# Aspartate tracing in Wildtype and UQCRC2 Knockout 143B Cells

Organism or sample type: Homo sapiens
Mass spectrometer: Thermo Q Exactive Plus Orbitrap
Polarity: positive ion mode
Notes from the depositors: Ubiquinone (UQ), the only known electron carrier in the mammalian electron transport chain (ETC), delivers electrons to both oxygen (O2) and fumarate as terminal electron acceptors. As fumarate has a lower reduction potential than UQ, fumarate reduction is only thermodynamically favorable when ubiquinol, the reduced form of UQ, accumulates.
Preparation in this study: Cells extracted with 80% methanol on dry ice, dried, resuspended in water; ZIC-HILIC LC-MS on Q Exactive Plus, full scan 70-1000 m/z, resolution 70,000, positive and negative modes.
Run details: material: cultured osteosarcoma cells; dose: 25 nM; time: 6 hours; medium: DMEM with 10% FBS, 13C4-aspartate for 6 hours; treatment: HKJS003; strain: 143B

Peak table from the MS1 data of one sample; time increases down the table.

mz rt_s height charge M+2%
123.075 623 3.6e4 - -
133.105 623 3.6e4 - -
204.007 623 3.5e4 - -
138.058 623 3.3e4 - -
283.190 623 2.8e4 - -
166.097 623 2.8e4 - -
283.018 624 2.0e5 - -
127.039 624 1.5e5 - -
207.005 624 8.7e4 - -
449.076 624 4.0e4 - -
398.168 624 3.6e4 - -
139.086 624 3.3e4 - -
123.051 624 3.2e4 - -
134.045 626 1.2e5 - -
243.026 626 7.0e4 - -
261.037 626 6.6e4 - -
177.050 626 5.9e4 - -
206.117 626 3.2e4 - -
99.044 626 2.9e4 - -
235.080 626 2.8e4 - -
327.079 627 2.5e5 1 -
259.957 627 1.2e5 - -
287.087 627 5.1e4 - -
404.025 627 4.2e4 - -
280.112 627 4.2e4 - -
93.045 627 3.7e4 - -
158.045 627 3.7e4 - -
92.058 627 3.4e4 - -
197.153 627 2.3e4 - -
343.053 628 8.7e4 - -
346.046 628 3.9e4 - -
214.180 628 3.9e4 - -
199.032 628 3.8e4 - -
157.086 628 3.1e4 - -
299.084 630 4.1e4 - -
611.184 630 3.7e4 - -
169.122 630 2.4e4 - -
216.123 631 4.1e4 - -
127.112 631 3.8e4 - -
182.117 633 4.0e4 - -
198.128 633 3.4e4 - -
235.913 634 4.7e4 - -
380.857 634 4.2e4 - -
267.143 634 3.7e4 - -
220.925 634 3.6e4 - -
116.962 634 3.5e4 - -
212.108 634 3.4e4 - -
211.133 634 3.4e4 - -
319.923 634 3.0e4 - -
145.097 634 2.6e4 - -
330.072 636 1.9e5 - -
142.948 636 1.4e5 - -
618.198 636 7.5e4 - -
300.983 636 6.0e4 - -
300.891 636 4.6e4 - -
177.127 636 3.3e4 - -
207.138 636 2.9e4 - -
399.889 636 2.7e4 - -
263.087 637 8.1e4 - -
213.184 637 4.1e4 - -
127.075 637 3.9e4 - -
262.906 637 3.5e4 - -
516.425 637 3.5e4 - -
111.081 637 2.9e4 - -
100.040 639 3.7e4 - -
227.200 639 3.6e4 - -
98.060 639 2.7e4 - -
255.195 640 4.3e4 - -
204.007 640 4.2e4 - -
173.156 640 3.4e4 - -
214.159 640 2.7e4 - -
124.041 642 9.2e4 - -
340.080 642 7.9e4 - -
281.938 642 3.9e4 - -
379.915 642 3.3e4 - -
244.190 642 3.2e4 - -
270.242 642 3.1e4 - -
144.081 642 3.0e4 - -
153.102 643 2.9e4 - -
100.025 643 2.9e4 - -
617.821 645 8.4e4 - -
212.081 645 5.1e4 - -
108.081 645 4.9e4 - -
97.040 645 4.0e4 - -
420.331 645 3.7e4 - -
164.930 646 4.7e4 - -
264.195 646 3.5e4 - -
335.278 646 3.5e4 - -
164.136 646 3.2e4 - -
197.117 646 3.1e4 - -
616.168 647 1.2e5 - -
137.071 647 4.6e4 - -
358.233 647 4.1e4 - -
657.120 647 3.4e4 - -
163.123 647 3.1e4 - -
188.176 649 9.4e4 - -
206.154 649 3.5e4 - -
201.123 649 2.9e4 - -
669.078 650 2.2e5 1 56
117.139 650 5.2e4 - -
